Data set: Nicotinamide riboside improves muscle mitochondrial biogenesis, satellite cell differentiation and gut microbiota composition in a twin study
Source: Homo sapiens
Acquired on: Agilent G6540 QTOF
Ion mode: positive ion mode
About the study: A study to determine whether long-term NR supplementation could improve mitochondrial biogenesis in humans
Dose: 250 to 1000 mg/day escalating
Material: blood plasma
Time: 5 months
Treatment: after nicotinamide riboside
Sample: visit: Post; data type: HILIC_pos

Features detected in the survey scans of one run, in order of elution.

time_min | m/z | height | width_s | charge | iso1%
12.16 | 234.098 | 7.7e2 | 34 | - | -
12.16 | 354.336 | 6.5e2 | 12 | - | -
12.16 | 149.115 | 5.4e2 | 5 | - | -
12.16 | 392.289 | 4.4e2 | 7 | - | -
12.16 | 169.134 | 4.3e2 | 4 | - | -
12.16 | 170.126 | 4.3e2 | 9 | - | -
12.16 | 172.133 | 4.2e2 | 8 | - | -
12.16 | 171.102 | 4.1e2 | 4 | - | -
12.17 | 137.070 | 7.7e2 | 16 | - | -
12.17 | 289.291 | 5.7e2 | 11 | - | -
12.17 | 199.179 | 5.4e2 | 7 | - | -
12.17 | 498.404 | 4.5e2 | 4 | - | -
12.17 | 680.512 | 3.8e2 | 7 | - | -
12.18 | 167.118 | 8.3e2 | 3 | - | -
12.18 | 319.287 | 4.8e2 | 8 | - | -
12.18 | 341.356 | 4.6e2 | 16 | - | -
12.18 | 528.434 | 4.6e2 | 18 | - | -
12.18 | 244.263 | 4.1e2 | 24 | - | -
12.19 | 239.148 | 1.1e3 | 22 | - | -
12.19 | 542.426 | 6.1e2 | 7 | - | -
12.19 | 352.324 | 5.9e2 | 7 | - | -
12.19 | 155.118 | 4.9e2 | 21 | - | -
12.19 | 256.173 | 4.9e2 | 6 | - | -
12.19 | 340.281 | 4.0e2 | 4 | - | -
12.20 | 122.081 | 1.1e3 | 7 | - | -
12.20 | 112.039 | 7.5e2 | 10 | - | -
12.20 | 283.178 | 5.3e2 | 3 | - | -
12.20 | 208.134 | 4.7e2 | 13 | - | -
12.21 | 407.341 | 4.0e2 | 5 | - | -
12.21 | 708.512 | 3.7e2 | 10 | - | -
12.22 | 319.283 | 1.1e3 | 9 | - | -
12.22 | 110.060 | 5.9e2 | 11 | - | -
12.22 | 224.131 | 5.3e2 | 4 | - | -
12.22 | 256.264 | 5.1e2 | 13 | - | -
12.22 | 150.075 | 5.0e2 | 6 | - | -
12.22 | 422.345 | 4.6e2 | 6 | - | -
12.22 | 354.334 | 4.5e2 | 5 | - | -
12.22 | 169.086 | 4.5e2 | 11 | - | -
12.22 | 396.328 | 4.1e2 | 3 | - | -
12.22 | 228.156 | 3.9e2 | 3 | - | -
12.23 | 277.199 | 7.3e2 | 32 | - | -
12.23 | 688.524 | 4.6e2 | 7 | - | -
12.23 | 364.142 | 4.3e2 | 15 | - | -
12.23 | 211.145 | 4.1e2 | 9 | - | -
12.23 | 174.127 | 4.0e2 | 8 | - | -
12.24 | 711.209 | 5.2e2 | 5 | - | -
12.24 | 327.201 | 5.1e2 | 3 | - | -
12.24 | 251.186 | 4.6e2 | 12 | - | -
12.24 | 267.228 | 4.5e2 | 14 | - | -
12.24 | 147.055 | 4.3e2 | 10 | - | -
12.24 | 172.098 | 4.2e2 | 14 | - | -
12.24 | 197.129 | 3.8e2 | 4 | - | -
12.24 | 572.461 | 3.7e2 | 10 | - | -
12.25 | 147.091 | 4.3e2 | 14 | - | -
12.26 | 216.196 | 9.2e2 | 7 | - | -
12.26 | 133.080 | 4.4e2 | 6 | - | -
12.26 | 428.380 | 4.3e2 | 6 | - | -
12.26 | 306.277 | 4.0e2 | 9 | - | -
12.26 | 225.153 | 3.9e2 | 6 | - | -
12.27 | 126.110 | 4.2e2 | 27 | - | -
12.27 | 227.208 | 3.7e2 | 3 | - | -
12.28 | 372.272 | 7.5e2 | 12 | - | -
12.28 | 178.123 | 6.1e2 | 8 | - | -
12.28 | 440.373 | 5.5e2 | 6 | - | -
12.28 | 452.355 | 4.0e2 | 6 | - | -
12.29 | 213.141 | 8.0e2 | 13 | - | -
12.29 | 208.171 | 5.7e2 | 12 | - | -
12.29 | 319.288 | 5.2e2 | 6 | - | -
12.29 | 157.170 | 4.8e2 | 6 | - | -
12.29 | 356.314 | 4.3e2 | 6 | - | -
12.30 | 230.176 | 7.7e2 | 23 | - | -
12.30 | 410.348 | 5.3e2 | 5 | - | -
12.30 | 235.133 | 4.4e2 | 9 | - | -
12.30 | 629.504 | 4.1e2 | 28 | - | -
12.31 | 498.401 | 6.0e2 | 10 | - | -
12.31 | 170.125 | 4.1e2 | 5 | - | -
12.32 | 300.202 | 6.1e2 | 29 | - | -
12.32 | 256.177 | 5.3e2 | 6 | - | -
12.32 | 230.173 | 4.3e2 | 4 | - | -
12.32 | 542.437 | 4.0e2 | 4 | - | -
12.32 | 311.186 | 4.0e2 | 6 | - | -
12.32 | 716.553 | 4.0e2 | 12 | - | -
12.33 | 199.178 | 5.7e2 | 4 | - | -
12.33 | 89.060 | 5.2e2 | 5 | - | -
12.33 | 202.180 | 4.9e2 | 26 | - | -
12.33 | 150.076 | 4.2e2 | 7 | - | -
12.33 | 280.247 | 4.0e2 | 5 | - | -
12.34 | 312.157 | 8.3e2 | 23 | - | -
12.34 | 251.155 | 5.6e2 | 7 | - | -
12.35 | 111.056 | 7.4e2 | 6 | - | -
12.35 | 212.172 | 4.5e2 | 4 | - | -
12.35 | 228.232 | 4.1e2 | 6 | - | -
12.36 | 272.231 | 5.8e2 | 9 | - | -
12.36 | 107.070 | 5.0e2 | 16 | - | -
12.36 | 334.139 | 4.5e2 | 4 | - | -
12.37 | 171.101 | 4.4e2 | 7 | - | -
12.38 | 213.142 | 5.7e2 | 5 | - | -
12.38 | 337.322 | 5.6e2 | 4 | - | -
12.39 | 378.327 | 7.6e2 | 5 | - | -
12.39 | 422.348 | 6.9e2 | 4 | - | -
12.39 | 453.349 | 4.9e2 | 8 | - | -
12.40 | 382.379 | 4.9e2 | 4 | - | -
12.41 | 340.287 | 3.8e2 | 4 | - | -
12.42 | 366.375 | 8.3e2 | 12 | - | -
12.42 | 352.323 | 5.6e2 | 11 | - | -
12.42 | 126.108 | 4.8e2 | 6 | - | -
12.44 | 167.118 | 5.1e2 | 8 | - | -
12.45 | 181.169 | 8.0e2 | 4 | - | -
12.45 | 421.354 | 5.1e2 | 3 | - | -
12.46 | 159.159 | 7.3e2 | 6 | - | -
